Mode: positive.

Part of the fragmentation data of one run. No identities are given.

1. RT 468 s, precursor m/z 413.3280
data:
  181.0891: 35
  189.1689: 23
  191.0348: 24
  203.1112: 21
  220.9439: 28
  238.8712: 28
  269.9234: 27
  274.8948: 20
  284.8780: 20
  311.2094: 24
  339.2252: 37
  345.2384: 37
  352.8748: 20
  362.9895: 33
  368.8953: 26
  372.8864: 26
  411.3596: 24
  413.3305: 100

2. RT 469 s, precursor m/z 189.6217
data:
  105.0742: 57
  114.9216: 53
  119.0631: 53
  123.1194: 66
  133.1051: 49
  134.0274: 55
  134.0642: 60
  134.1011: 56
  140.9718: 60
  144.9552: 70
  145.9729: 60
  149.1208: 100
  149.9308: 55
  150.1248: 66
  161.9547: 70
  170.9640: 61
  171.9830: 54
  181.0596: 62

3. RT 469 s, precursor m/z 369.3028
data:
  176.9855: 50
  219.1254: 46
  232.9352: 52
  265.2032: 50
  270.9740: 45
  272.0135: 40
  281.1799: 64
  285.1736: 45
  299.1945: 69
  319.1956: 89
  319.2418: 43
  320.1991: 37
  321.1863: 42
  328.2223: 35
  337.2075: 84
  341.2035: 100
  342.1989: 50
  369.3053: 41

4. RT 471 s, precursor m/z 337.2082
data:
  121.1066: 42
  126.9509: 39
  137.0300: 34
  153.0416: 38
  168.0450: 40
  187.0099: 41
  189.0484: 44
  211.1045: 40
  221.0918: 34
  229.0846: 35
  238.0845: 39
  281.1832: 34
  283.1205: 38
  294.9271: 40
  299.1927: 58
  317.2144: 34
  319.1957: 92
  337.2112: 100

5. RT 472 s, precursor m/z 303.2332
data:
  95.0516: 43
  97.9686: 50
  129.0268: 49
  157.0661: 50
  159.0301: 32
  162.9389: 54
  198.9547: 46
  207.0728: 47
  213.0812: 47
  215.0612: 41
  225.1138: 39
  238.1213: 32
  239.1543: 45
  241.2363: 39
  243.1007: 48
  252.9481: 33
  281.1916: 100
  299.1957: 36

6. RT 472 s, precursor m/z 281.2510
data:
  93.0713: 66
  95.0865: 45
  97.1018: 50
  105.0725: 46
  107.0859: 58
  109.1023: 49
  119.0878: 100
  121.0759: 48
  124.9942: 50
  133.0998: 95
  135.1194: 62
  151.1464: 53
  161.1316: 51
  165.0926: 60
  165.1310: 62
  165.1694: 56
  240.2821: 46
  261.9173: 53

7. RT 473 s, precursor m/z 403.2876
data:
  121.0650: 43
  122.1030: 58
  124.0215: 37
  136.9275: 48
  184.0740: 45
  195.1359: 38
  240.2358: 37
  242.9270: 58
  274.1249: 42
  281.1783: 40
  285.8832: 39
  332.8863: 34
  337.2044: 67
  337.2267: 100
  339.2380: 34
  342.3204: 42
  372.2657: 34
  403.2878: 53

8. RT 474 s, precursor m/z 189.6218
data:
  109.1003: 48
  117.0435: 50
  121.9623: 35
  133.1005: 54
  134.0985: 48
  134.9460: 47
  135.1171: 42
  139.0057: 41
  143.9506: 54
  145.9729: 54
  147.1052: 38
  149.1200: 37
  150.1264: 100
  167.0109: 45
  171.0342: 37
  173.0887: 45
  173.1228: 56
  181.9847: 55

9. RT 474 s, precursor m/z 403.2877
data:
  195.1359: 22
  224.9097: 23
  269.9234: 23
  276.8799: 15
  294.9007: 15
  298.8751: 19
  310.0494: 16
  316.8993: 16
  318.1973: 15
  319.1974: 67
  319.2347: 16
  337.2078: 100
  338.0661: 15
  338.2107: 16
  339.2220: 25
  342.8730: 18
  355.2213: 19
  385.2871: 16

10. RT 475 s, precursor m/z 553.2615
data:
  233.0719: 10
  251.1313: 16
  273.1307: 11
  289.1483: 11
  290.1015: 11
  294.1902: 10
  350.8943: 12
  388.0147: 12
  413.7810: 12
  419.1872: 16
  428.8871: 15
  454.2103: 13
  457.8398: 10
  493.3712: 11
  510.8429: 10
  537.1129: 10
  551.3193: 10
  553.2637: 100

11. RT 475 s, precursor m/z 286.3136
data:
  133.1005: 53
  157.0187: 43
  167.9845: 16
  170.0466: 45
  194.0614: 23
  210.9570: 53
  219.9215: 54
  234.9351: 45
  236.9465: 38
  240.8531: 46
  244.9146: 45
  246.9605: 55
  251.8667: 44
  252.9449: 100
  262.9426: 30
  268.2715: 41
  270.1197: 40
  271.1313: 30

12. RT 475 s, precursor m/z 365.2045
data:
  101.9540: 21
  142.9518: 20
  153.0219: 19
  167.0443: 23
  171.0342: 19
  173.9565: 19
  232.0582: 19
  247.1889: 19
  252.1195: 25
  272.8742: 18
  299.0815: 18
  319.1962: 75
  320.2033: 36
  337.2092: 100
  338.2113: 51
  341.1946: 19
  355.2431: 19
  363.2433: 18

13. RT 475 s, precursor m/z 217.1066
data:
  110.9708: 50
  142.9994: 40
  145.0391: 48
  171.0316: 33
  174.9738: 36
  184.0038: 16
  193.9395: 30
  214.9153: 100

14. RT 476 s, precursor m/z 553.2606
data:
  121.1066: 24
  163.1041: 22
  171.0368: 21
  233.1904: 21
  271.1215: 18
  284.9149: 20
  320.3024: 20
  342.0259: 22
  368.8751: 27
  372.8918: 22
  408.8448: 21
  412.8181: 20
  419.1897: 36
  471.8057: 20
  506.3502: 19
  523.1192: 18
  537.1558: 21
  553.2663: 100

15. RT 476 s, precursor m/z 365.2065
data:
  116.0101: 40
  124.9897: 24
  181.0543: 24
  245.1623: 23
  252.1005: 26
  267.1286: 30
  282.8828: 25
  300.8872: 25
  303.2294: 24
  310.8805: 23
  311.9095: 30
  319.2017: 64
  320.1986: 48
  321.1970: 23
  321.2346: 25
  337.2098: 100
  339.8725: 29
  347.1685: 28

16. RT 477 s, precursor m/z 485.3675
data:
  135.0014: 11
  140.9648: 12
  249.1515: 13
  269.9856: 14
  294.8836: 11
  342.8656: 12
  353.2728: 12
  356.8992: 12
  359.2265: 13
  361.2814: 13
  363.9684: 11
  382.1995: 10
  385.2832: 12
  423.1077: 12
  438.1857: 11
  446.8475: 11
  456.5291: 10
  485.3642: 100

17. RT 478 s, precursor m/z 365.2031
data:
  90.9067: 44
  133.1050: 32
  136.9951: 44
  185.9120: 53
  189.0430: 32
  193.9589: 39
  215.0204: 37
  216.9273: 42
  229.1087: 32
  258.8889: 32
  273.8499: 45
  283.0334: 42
  290.8885: 37
  300.8871: 49
  301.1812: 46
  319.1959: 49
  337.2112: 100
  355.2175: 32

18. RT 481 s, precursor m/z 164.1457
data:
  106.0679: 39
  115.9694: 37
  120.0554: 30
  121.0869: 74
  122.0172: 35
  134.0995: 38
  135.1035: 100
  136.1105: 34
  138.9517: 27
  148.1146: 29
  149.1228: 39
  164.1451: 30

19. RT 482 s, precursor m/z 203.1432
data:
  103.0541: 57
  110.9750: 40
  131.9709: 35
  139.1324: 5
  159.9701: 100
  160.0457: 19
  160.1187: 36
  161.1074: 40
  170.9432: 28
  171.0264: 41
  174.1193: 13
  177.9798: 48

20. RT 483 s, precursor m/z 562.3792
data:
  139.0080: 57
  216.0401: 58
  220.9350: 74
  288.9239: 100
  320.8511: 63
  340.0559: 56
  379.9074: 56
  382.1956: 63
  404.8586: 57
  443.2745: 60
  461.8043: 58
  469.8667: 83
  478.8260: 70
  516.8157: 86
  522.4867: 74
  524.7911: 56
  556.2134: 81
  560.4075: 62

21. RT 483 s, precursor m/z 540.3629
data:
  158.9618: 42
  200.9585: 40
  209.0651: 44
  223.0046: 38
  321.2113: 37
  336.2864: 42
  360.8843: 45
  386.4639: 48
  455.2670: 42
  457.1884: 46
  471.2266: 50
  472.1689: 39
  498.4990: 100
  499.1703: 43
  503.8499: 45
  505.4370: 36
  507.4997: 43
  515.1431: 39

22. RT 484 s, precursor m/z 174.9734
data:
  106.9635: 53
  107.0726: 40
  109.0317: 39
  115.0070: 36
  119.0609: 55
  134.9390: 35
  138.9541: 43
  146.1004: 39
  160.1111: 34
  161.9953: 31
  170.9666: 63
  174.9738: 100

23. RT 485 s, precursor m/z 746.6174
data:
  184.0740: 100
  184.1037: 17
  185.0793: 27
  305.2010: 16
  310.3088: 18
  380.9205: 16
  430.8553: 17
  489.2599: 20
  516.8429: 17
  566.7815: 16
  583.9426: 22
  606.2353: 29
  617.7410: 18
  634.7435: 16
  685.5403: 24
  692.7501: 17
  729.3754: 19
  746.6218: 38

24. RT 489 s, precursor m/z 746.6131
data:
  184.0747: 100
  185.0771: 32
  270.9773: 25
  358.2841: 26
  374.9430: 28
  434.9838: 23
  559.5273: 21
  575.7526: 20
  590.7772: 23
  597.2526: 26
  607.7700: 22
  613.2824: 24
  635.3754: 21
  650.9608: 25
  683.4993: 30
  684.4986: 20
  690.6826: 21
  746.6077: 24

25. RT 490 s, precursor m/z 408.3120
data:
  178.1259: 55
  179.1233: 44
  187.0643: 40
  192.1035: 44
  192.1321: 100
  199.1204: 51
  203.1906: 60
  214.9124: 47
  221.1711: 57
  224.9154: 48
  250.1753: 66
  251.2354: 41
  279.2195: 42
  300.8429: 48
  313.2113: 50
  319.1885: 45
  334.2530: 41
  339.2234: 60

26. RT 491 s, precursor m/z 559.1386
data:
  125.0231: 12
  220.9439: 12
  253.1412: 11
  280.9080: 11
  294.1869: 14
  299.1400: 12
  300.8877: 11
  301.2162: 100
  302.2196: 27
  306.9036: 11
  333.2089: 11
  350.1823: 11
  374.8775: 12
  376.8954: 11
  413.2711: 15
  473.3719: 11
  557.3451: 11
  559.1362: 53

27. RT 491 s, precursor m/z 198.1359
data:
  96.9372: 28
  98.0006: 38
  114.0911: 32
  120.0881: 43
  122.9555: 19
  130.1255: 26
  138.9506: 35
  138.9662: 24
  140.9594: 100
  152.9547: 31
  153.9835: 33
  156.9621: 75
  158.9724: 28
  167.0392: 37
  168.9687: 24
  174.9797: 33
  176.9825: 38
  196.1212: 38

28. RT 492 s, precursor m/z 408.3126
data:
  96.0945: 42
  121.1088: 42
  136.0725: 80
  150.0891: 65
  150.1063: 41
  164.1087: 62
  178.1217: 96
  206.1549: 56
  207.1530: 37
  250.1798: 100
  266.1716: 39
  279.2214: 57
  302.2217: 39
  313.2256: 42
  316.2548: 39
  323.1617: 45
  333.2448: 91
  341.1799: 39

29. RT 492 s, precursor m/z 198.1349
data:
  97.9942: 57
  132.0715: 55
  150.9536: 42
  156.1371: 29
  156.9638: 100
  163.9796: 48
  169.0800: 35
  169.9662: 45
  174.9712: 43
  175.9756: 55
  176.9836: 48

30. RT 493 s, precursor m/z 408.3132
data:
  169.9688: 32
  178.1259: 34
  185.0771: 33
  192.1405: 35
  224.0133: 31
  236.1568: 32
  250.1835: 100
  263.1136: 29
  266.1752: 26
  297.2315: 42
  299.2261: 28
  314.2119: 26
  315.2116: 34
  315.2444: 28
  316.2406: 27
  317.2394: 41
  322.2108: 29
  333.2450: 58

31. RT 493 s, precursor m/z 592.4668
data:
  171.0290: 10
  204.1340: 10
  230.1008: 11
  281.2150: 9
  295.1978: 92
  296.2051: 16
  304.2075: 14
  313.2072: 99
  314.2137: 22
  320.8867: 10
  331.2179: 100
  332.2252: 15
  332.2383: 28
  333.2237: 11
  333.2320: 10
  369.2498: 11
  428.8376: 10
  521.1501: 14

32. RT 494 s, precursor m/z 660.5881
data:
  257.2516: 52
  276.2225: 31
  285.2255: 46
  294.7777: 23
  295.2118: 26
  313.2161: 32
  331.2290: 30
  404.3459: 23
  404.8586: 26
  405.3954: 27
  408.3098: 24
  413.3403: 43
  413.8503: 100
  414.3454: 36
  422.3479: 26
  422.8607: 59
  423.3615: 28
  453.1633: 23

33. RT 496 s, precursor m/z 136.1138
data:
  104.0444: 12
  105.0578: 15
  106.0639: 12
  107.0674: 13
  116.9315: 12
  117.0586: 19
  118.0684: 14
  120.0813: 44
  121.0892: 100
  121.1526: 4
  122.0919: 15
  122.9202: 8
  123.0968: 17
  133.9767: 4
  134.0984: 15
  136.1136: 16

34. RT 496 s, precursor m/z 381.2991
data:
  157.0187: 27
  175.0370: 29
  222.1436: 41
  245.1249: 33
  255.2163: 30
  263.8728: 34
  266.9009: 83
  268.9565: 33
  295.1996: 58
  296.1940: 57
  313.2054: 100
  314.2136: 28
  314.8831: 29
  320.8832: 30
  331.2222: 49
  332.2149: 35
  337.8904: 28
  360.2595: 27

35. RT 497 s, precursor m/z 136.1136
data:
  92.0488: 13
  94.0700: 14
  105.0599: 20
  106.0680: 24
  107.0700: 15
  115.0497: 16
  120.0807: 17
  121.0881: 100
  122.0933: 27
  134.1021: 17
  136.1160: 22

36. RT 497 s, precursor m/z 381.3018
data:
  181.0194: 41
  181.0489: 39
  184.0875: 52
  206.9296: 39
  214.9182: 39
  225.1287: 45
  248.8940: 53
  272.9301: 39
  295.1947: 63
  295.2323: 39
  296.2008: 45
  310.9261: 39
  313.2148: 42
  321.2143: 100
  321.4003: 53
  331.2165: 50
  339.2294: 76
  340.2244: 50

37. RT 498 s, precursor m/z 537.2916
data:
  109.1044: 8
  111.1176: 7
  149.1301: 9
  194.9353: 7
  233.9599: 10
  248.1723: 8
  311.2275: 6
  331.2181: 8
  339.2271: 9
  435.2592: 11
  447.2278: 9
  463.2728: 7
  507.2782: 10
  508.2550: 9
  510.2933: 7
  534.1099: 7
  535.2800: 72
  537.2924: 100

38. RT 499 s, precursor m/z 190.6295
data:
  106.9079: 23
  132.9627: 53
  134.1001: 41
  134.9390: 26
  149.1236: 100
  150.1249: 40
  153.0293: 32
  172.1161: 44
  172.9604: 28
  173.1123: 38

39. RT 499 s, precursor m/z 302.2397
data:
  91.0548: 62
  95.0885: 84
  97.0685: 58
  125.0943: 77
  149.1348: 88
  154.1268: 55
  167.0701: 70
  181.1641: 85
  191.0320: 70
  200.9246: 60
  235.1303: 93
  238.8835: 51
  247.0981: 100
  259.1707: 78
  259.2814: 82
  269.1425: 89
  284.1596: 64
  287.1633: 58

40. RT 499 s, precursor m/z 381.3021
data:
  111.0819: 21
  131.0010: 29
  154.0206: 24
  158.9799: 31
  185.0067: 24
  189.0129: 32
  199.0307: 22
  226.9179: 22
  313.2126: 22
  321.2130: 100
  322.2179: 22
  323.1903: 21
  331.2231: 27
  338.1905: 36
  339.2216: 43
  341.2234: 23
  357.2401: 37
  359.2397: 24

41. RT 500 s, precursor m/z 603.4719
data:
  253.0462: 4
  265.2623: 3
  276.9130: 4
  321.2143: 60
  322.2150: 16
  323.2214: 4
  327.2264: 3
  339.2249: 100
  339.3773: 3
  340.2274: 14
  341.2358: 5
  342.2357: 4
  357.2361: 20
  358.2346: 8
  359.2468: 4
  413.1821: 4
  539.1674: 3
  567.1701: 4

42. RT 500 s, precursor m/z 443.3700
data:
  97.0822: 31
  115.0817: 35
  144.1130: 32
  172.1102: 41
  207.0986: 32
  230.2458: 32
  265.1513: 32
  310.2843: 33
  321.2139: 91
  329.2398: 40
  339.2210: 100
  340.2263: 42
  342.6666: 33
  357.2393: 53
  359.2831: 36
  382.2773: 36
  423.3779: 36
  441.2996: 49

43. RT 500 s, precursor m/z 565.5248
data:
  107.0871: 37
  121.0987: 39
  129.1195: 36
  135.1182: 35
  136.1253: 34
  137.1372: 37
  158.9688: 34
  163.1489: 60
  167.1395: 52
  178.1657: 35
  195.1799: 36
  209.1984: 55
  247.2450: 84
  265.2545: 100
  266.2621: 46
  284.2780: 59
  427.3162: 41
  493.4818: 52

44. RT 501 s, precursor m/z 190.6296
data:
  108.9050: 81
  109.8958: 62
  110.0127: 100
  116.9703: 56
  134.0983: 77
  149.1176: 85
  150.1267: 100
  174.1245: 71

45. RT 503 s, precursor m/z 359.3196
data:
  93.0674: 38
  95.0851: 34
  113.0116: 56
  113.1301: 39
  131.0056: 97
  149.1364: 48
  177.1603: 33
  210.0763: 38
  217.1032: 35
  219.8595: 39
  237.1273: 47
  300.1839: 40
  321.2000: 35
  321.8893: 46
  323.2225: 42
  339.2214: 100
  340.2321: 35
  341.2342: 46

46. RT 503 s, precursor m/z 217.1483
data:
  98.9718: 32
  131.0045: 100
  147.1318: 4
  147.9900: 37
  149.0134: 33
  199.0670: 34
  209.0996: 42
  213.0870: 24
  214.1603: 18

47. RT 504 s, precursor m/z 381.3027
data:
  109.1028: 18
  131.0036: 100
  147.9561: 19
  149.0135: 26
  175.0054: 24
  251.1376: 20
  254.0730: 20
  314.9254: 19
  321.2137: 21
  323.2330: 30
  324.2331: 20
  336.1878: 21
  338.9742: 21
  339.2277: 46
  340.2280: 29
  341.2370: 59
  359.2498: 63
  377.2510: 20

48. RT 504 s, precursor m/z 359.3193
data:
  95.0497: 29
  95.0850: 52
  100.9877: 29
  103.0218: 22
  110.1045: 27
  135.0130: 25
  185.1015: 29
  209.0852: 29
  223.1027: 24
  224.0550: 30
  267.1351: 30
  268.2976: 26
  283.1641: 26
  321.2134: 48
  324.9064: 26
  339.2305: 100
  341.2404: 33
  342.2430: 38

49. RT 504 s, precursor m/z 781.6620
data:
  147.9924: 7
  175.9545: 7
  184.0783: 12
  327.1379: 7
  337.2798: 7
  343.2010: 8
  360.1928: 7
  381.3096: 11
  422.3630: 7
  423.3482: 100
  424.3543: 55
  425.3286: 8
  425.3572: 11
  482.7709: 7
  482.8234: 7
  500.3448: 9
  693.4522: 7
  765.1593: 7

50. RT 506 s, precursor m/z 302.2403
data:
  138.1389: 75
  154.0848: 100
  193.0923: 61
  212.2417: 95
  238.9174: 97
  295.1263: 63

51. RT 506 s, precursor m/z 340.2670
data:
  111.1189: 66
  114.0953: 42
  123.1167: 35
  134.9459: 47
  137.1395: 40
  149.1374: 33
  224.1354: 30
  224.9137: 30
  237.1120: 28
  254.9461: 39
  255.1304: 28
  270.9347: 40
  282.2539: 31
  306.2415: 36
  321.2160: 100
  322.2108: 31
  323.2297: 29
  326.1919: 32

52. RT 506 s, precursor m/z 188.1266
data:
  106.9120: 47
  118.0728: 77
  123.1189: 31
  134.0988: 95
  134.9413: 37
  149.1190: 100
  149.1544: 75
  150.1282: 68
  164.9827: 59
  171.0889: 88
  186.1373: 53

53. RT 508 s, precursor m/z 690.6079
data:
  98.9817: 15
  123.0438: 19
  208.0907: 18
  272.9235: 18
  332.2974: 78
  333.2918: 49
  335.6917: 14
  374.8967: 20
  379.1707: 17
  379.2908: 16
  381.3013: 100
  382.3073: 39
  385.2387: 29
  464.2839: 16
  533.2915: 18
  564.7838: 15
  583.5387: 19
  651.1335: 19

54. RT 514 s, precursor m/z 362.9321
data:
  109.1024: 34
  111.1197: 32
  135.1171: 36
  158.9647: 95
  158.9975: 31
  182.1646: 30
  189.0703: 41
  207.2131: 36
  225.1167: 40
  226.9554: 100
  230.0646: 38
  250.1640: 38
  300.8905: 36
  322.2250: 38
  339.2310: 31
  347.1610: 29
  361.2057: 36
  361.2474: 28

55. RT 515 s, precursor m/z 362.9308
data:
  158.9671: 100
  169.0308: 31
  169.0877: 46
  206.9296: 47
  226.9563: 64
  267.1611: 42
  272.9268: 22
  300.8912: 55
  301.9001: 23
  302.1545: 34
  317.1827: 28
  332.2221: 24
  339.2200: 25
  343.2231: 37
  358.2351: 28
  360.2419: 28
  361.2247: 35
  361.2965: 32

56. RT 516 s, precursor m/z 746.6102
data:
  184.0742: 100
  185.0774: 55
  200.9613: 44
  226.9479: 21
  327.2315: 20
  335.1742: 21
  341.3122: 27
  345.1616: 20
  381.2920: 28
  385.2411: 21
  408.2655: 22
  415.2681: 28
  463.1996: 22
  473.9176: 25
  518.3099: 22
  538.7053: 23
  564.8075: 27
  644.7606: 21

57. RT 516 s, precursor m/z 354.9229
data:
  90.9732: 28
  113.0772: 31
  123.0460: 29
  191.0348: 28
  209.0823: 26
  220.9392: 100
  222.9084: 52
  223.1057: 41
  223.9180: 33
  240.9208: 36
  241.9152: 28
  265.2259: 22
  272.8972: 31
  290.2134: 26
  353.1493: 29
  353.1792: 22
  353.2724: 23
  353.2975: 58

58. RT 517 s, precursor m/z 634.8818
data:
  127.0159: 26
  158.9648: 23
  196.0627: 26
  226.9543: 100
  277.1828: 28
  277.2277: 19
  294.9485: 44
  299.2656: 25
  301.1467: 22
  305.2427: 23
  327.2351: 19
  352.8763: 24
  379.0971: 29
  412.8666: 19
  460.8682: 22
  570.7969: 23
  600.7400: 25
  632.3690: 22

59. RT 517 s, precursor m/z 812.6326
data:
  184.0757: 100
  185.0826: 13
  208.0010: 16
  265.9654: 13
  267.2717: 17
  271.1215: 13
  279.0233: 19
  472.9173: 15
  559.2872: 13
  583.8657: 14
  589.8342: 18
  605.5327: 16
  618.8148: 18
  639.6465: 15
  711.6030: 13
  720.2294: 12
  742.5543: 14
  786.3555: 12

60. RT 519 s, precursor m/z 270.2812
data:
  130.0688: 35
  156.8940: 38
  194.9079: 27
  221.8530: 30
  228.8858: 46
  267.9196: 41
  270.2811: 100

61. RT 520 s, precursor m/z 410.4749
data:
  150.1282: 15
  159.2033: 9
  179.0647: 10
  214.2538: 13
  242.2809: 27
  264.2738: 13
  273.1767: 10
  295.1707: 14
  301.1467: 13
  313.0035: 10
  333.2640: 10
  337.2103: 16
  341.2240: 9
  341.2497: 9
  350.0631: 13
  357.2263: 10
  367.8667: 9
  410.4748: 100

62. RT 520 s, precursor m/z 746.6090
data:
  115.0731: 30
  184.0772: 100
  185.1638: 24
  226.9509: 25
  270.9837: 28
  283.1138: 25
  305.2427: 30
  338.9668: 26
  385.2510: 28
  386.8552: 22
  405.1470: 24
  416.8716: 25
  473.8136: 26
  518.9579: 21
  637.4740: 22
  644.7454: 30
  684.5185: 30
  744.5923: 31

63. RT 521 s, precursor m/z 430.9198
data:
  90.9770: 32
  122.9908: 17
  140.9624: 40
  156.9962: 39
  158.9619: 77
  165.0952: 100
  179.1020: 15
  192.9651: 29
  216.9273: 47
  226.9561: 38
  246.9198: 29
  300.8766: 18
  309.2859: 31
  338.8679: 25
  367.0160: 28
  377.2433: 47
  395.1230: 14
  429.3145: 38

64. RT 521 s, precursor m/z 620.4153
data:
  99.0530: 69
  226.9594: 85
  261.1385: 59
  263.1222: 59
  264.1250: 79
  265.9621: 75
  280.9113: 69
  311.1648: 73
  346.8978: 66
  356.9180: 79
  379.2870: 66
  383.8314: 100
  458.8708: 73
  483.8909: 77
  560.7708: 73
  580.7537: 69
  601.6721: 72
  618.4693: 59

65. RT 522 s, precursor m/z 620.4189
data:
  226.9539: 22
  251.1219: 32
  253.1158: 23
  287.1363: 26
  326.8896: 26
  362.8757: 27
  366.8749: 23
  378.8917: 30
  397.2542: 25
  419.3906: 24
  449.2191: 27
  486.1482: 27
  577.0618: 25
  577.2674: 26
  601.1791: 30
  617.4955: 36
  618.6564: 29
  620.4180: 100

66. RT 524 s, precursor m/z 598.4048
data:
  179.0727: 27
  226.9550: 40
  257.0445: 29
  278.9036: 26
  327.1415: 26
  336.9326: 27
  353.2877: 25
  395.2101: 25
  397.1114: 24
  466.8561: 29
  479.2920: 32
  489.3567: 31
  508.8432: 25
  517.8161: 24
  528.2159: 32
  573.1720: 25
  578.7554: 25
  598.4028: 100

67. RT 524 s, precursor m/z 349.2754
data:
  142.0751: 86
  270.9380: 69
  301.8828: 100
  321.1685: 86
  331.2217: 92
  347.1499: 63

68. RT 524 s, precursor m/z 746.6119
data:
  129.9893: 15
  135.0014: 22
  184.0751: 100
  200.9556: 18
  225.2541: 19
  226.9569: 17
  336.9280: 31
  386.2487: 18
  415.8564: 18
  421.2307: 16
  432.8777: 15
  496.8519: 15
  564.7791: 23
  596.8051: 16
  607.5492: 23
  643.7553: 25
  660.7707: 24
  744.3859: 16

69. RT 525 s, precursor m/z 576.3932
data:
  95.0865: 18
  125.0943: 20
  209.0938: 18
  213.0550: 17
  214.0875: 18
  221.1096: 15
  232.1340: 19
  306.0952: 20
  433.3250: 16
  434.9256: 16
  445.1957: 17
  463.3966: 15
  508.1206: 17
  529.8043: 21
  534.8644: 18
  574.3638: 18
  574.8504: 16
  576.3930: 100

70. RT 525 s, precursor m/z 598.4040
data:
  133.0867: 70
  153.0514: 61
  195.1331: 66
  310.9261: 63
  324.8813: 75
  327.2302: 72
  352.8951: 70
  401.2586: 85
  415.9375: 67
  442.8933: 62
  458.8282: 67
  484.9027: 91
  505.8129: 80
  512.8870: 66
  518.4775: 64
  529.2548: 100
  562.3696: 74
  595.3849: 67

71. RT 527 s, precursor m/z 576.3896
data:
  175.1212: 60
  215.1458: 63
  216.9361: 42
  218.9398: 43
  221.1184: 50
  258.8921: 39
  288.1455: 46
  310.9051: 41
  343.8687: 39
  371.1682: 46
  373.2762: 44
  384.3268: 42
  414.8302: 41
  431.8473: 45
  447.9630: 46
  472.8351: 61
  573.4960: 43
  576.3848: 100

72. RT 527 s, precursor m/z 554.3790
data:
  216.9273: 27
  226.1122: 44
  263.1911: 26
  282.0767: 31
  294.9451: 37
  322.3465: 26
  330.9066: 31
  347.9031: 34
  348.9172: 39
  350.8940: 23
  353.2840: 36
  417.2536: 28
  417.2983: 25
  487.7907: 29
  525.3018: 33
  526.9314: 26
  538.7422: 27
  554.3780: 100

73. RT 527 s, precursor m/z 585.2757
data:
  123.0405: 42
  151.1517: 46
  155.0919: 40
  158.9648: 78
  174.9396: 55
  197.0923: 67
  226.9558: 37
  243.9469: 45
  244.9847: 52
  299.1431: 100
  300.1382: 44
  322.8791: 44
  362.8492: 38
  369.1427: 55
  473.8439: 39
  554.3609: 38
  554.8812: 44
  583.3512: 49

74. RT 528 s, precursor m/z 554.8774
data:
  135.0546: 32
  216.9273: 49
  220.1400: 29
  226.9533: 33
  336.9253: 32
  348.9060: 29
  357.3204: 26
  372.1351: 27
  416.8960: 43
  425.1980: 33
  438.1815: 38
  467.2948: 26
  492.8630: 31
  506.8518: 38
  552.6425: 26
  553.2322: 32
  553.3726: 52
  554.8736: 100
